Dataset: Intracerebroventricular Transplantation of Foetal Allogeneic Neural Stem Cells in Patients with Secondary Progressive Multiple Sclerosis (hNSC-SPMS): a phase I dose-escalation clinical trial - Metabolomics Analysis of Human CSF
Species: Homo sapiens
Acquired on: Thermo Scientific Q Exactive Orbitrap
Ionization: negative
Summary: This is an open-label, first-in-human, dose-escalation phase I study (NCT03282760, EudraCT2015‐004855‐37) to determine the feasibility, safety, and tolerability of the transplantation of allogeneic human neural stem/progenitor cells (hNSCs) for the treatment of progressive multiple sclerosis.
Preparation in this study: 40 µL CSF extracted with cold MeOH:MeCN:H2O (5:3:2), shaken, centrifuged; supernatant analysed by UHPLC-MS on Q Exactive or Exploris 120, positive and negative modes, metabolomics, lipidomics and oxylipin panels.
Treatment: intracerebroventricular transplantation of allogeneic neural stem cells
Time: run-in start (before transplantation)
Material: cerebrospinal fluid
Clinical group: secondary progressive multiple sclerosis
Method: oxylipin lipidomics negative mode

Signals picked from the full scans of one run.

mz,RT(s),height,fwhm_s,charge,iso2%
467.0536,307,8.4e4,3,-,-
653.0863,307,7.6e4,4,-,-
701.4272,307,7.4e4,2,1,-
306.9609,307,7.1e4,3,-,-
627.1088,307,4.7e4,3,1,-
527.0206,307,3.9e4,3,1,-
222.6828,307,3.7e4,4,-,-
533.0055,307,3.4e4,3,-,-
490.9972,307,3.3e4,3,-,-
233.9240,307,3.2e4,3,-,-
655.0865,307,2.8e4,4,-,-
563.0357,307,2.7e4,2,-,-
689.0926,307,2.7e4,2,-,-
624.1083,307,2.6e4,3,-,-
320.9769,307,2.3e4,3,-,-
471.0250,307,2.1e4,3,-,-
234.9213,307,2.0e4,3,-,-
635.0372,307,2.1e5,3,1,60
659.0274,307,1.7e5,3,1,41
315.0580,307,1.7e5,3,-,-
699.0765,307,1.4e5,5,-,-
647.1092,307,1.2e5,3,1,53
623.1259,307,8.4e4,4,1,25
581.0474,307,7.4e4,2,1,42
725.3228,307,6.8e4,3,-,-
643.1412,307,5.9e4,4,-,-
701.1652,307,4.1e4,2,-,-
698.2867,307,4.1e4,3,-,-
691.3982,307,4.0e4,3,1,-
576.9982,307,3.9e4,2,-,-
316.0573,307,3.4e4,3,-,-
739.3388,307,2.7e4,2,-,-
702.0747,307,2.7e4,4,-,-
639.1270,307,2.5e4,5,-,-
607.0672,307,2.4e4,3,-,-
642.0171,307,2.4e4,4,-,-
204.9399,307,2.3e4,23,-,-
759.0436,307,2.2e4,3,-,-
795.2737,307,2.2e4,1,-,-
317.0545,307,2.1e4,4,-,-
434.9911,307,2.1e4,3,-,-
144.0655,307,2.1e4,23,-,-
369.1410,308,8.1e4,4,-,-
333.1380,309,8.8e4,2,1,-
415.1465,309,3.8e4,3,-,-
583.2565,309,3.6e4,3,1,-
613.0755,310,5.7e4,3,-,-
615.0731,310,2.6e4,3,-,-
614.0759,310,3.7e4,4,-,-
553.0363,310,2.7e4,5,1,-
477.3697,311,2.3e4,3,-,-
597.0811,312,2.3e5,3,1,33
271.2280,312,8.3e4,3,1,-
643.0863,312,6.9e4,3,1,45
559.0387,312,5.8e4,2,1,55
569.0673,312,4.3e4,4,1,27
431.1233,312,4.2e4,11,1,-
633.0576,312,3.7e4,3,1,52
591.0498,312,2.3e4,2,-,-
499.0897,312,7.5e4,9,-,-
433.0111,312,3.9e4,3,1,-
451.0227,312,2.7e4,2,-,-
365.0346,312,2.1e4,3,-,-
351.2212,313,1.1e5,3,1,-
733.1372,313,1.4e5,3,1,45
363.2213,313,7.5e4,3,1,-
531.3176,313,6.5e4,3,1,-
723.1081,314,3.5e4,2,1,76
687.1330,314,1.9e4,2,-,-
387.0610,314,2.8e5,3,1,16
300.0255,315,2.4e5,6,-,-
302.0227,315,2.2e4,3,-,-
658.1609,315,2.1e4,5,-,-
573.0905,315,8.4e4,2,1,-
657.1603,316,5.4e4,7,-,-
353.2160,316,3.4e4,4,-,-
210.0659,317,9.5e4,4,-,-
378.2761,317,9.1e4,42,-,-
282.9946,317,1.3e5,3,-,-
598.1304,317,1.0e5,3,-,-
227.0035,317,8.2e4,1,-,-
579.6726,317,8.1e4,3,-,-
136.0467,317,3.1e5,2,-,-
239.6692,317,2.1e5,3,-,-
164.8175,317,2.0e5,3,-,-
167.0191,317,1.5e5,4,-,-
224.6746,317,1.2e5,3,-,-
120.0554,317,6.3e4,8,-,-
395.2467,318,2.1e5,3,-,-
221.0486,318,2.0e5,3,-,-
242.0385,318,2.0e5,3,-,-
301.0412,318,1.9e5,3,-,-
223.6761,318,1.8e5,2,-,-
240.6640,318,1.8e5,3,-,-
639.1822,318,1.6e5,3,-,-
381.0539,318,1.5e5,3,-,-
505.0506,318,1.3e5,3,-,-
313.4962,318,1.3e5,3,-,-
133.0678,318,1.1e5,3,-,-
224.6705,318,1.1e5,3,-,-
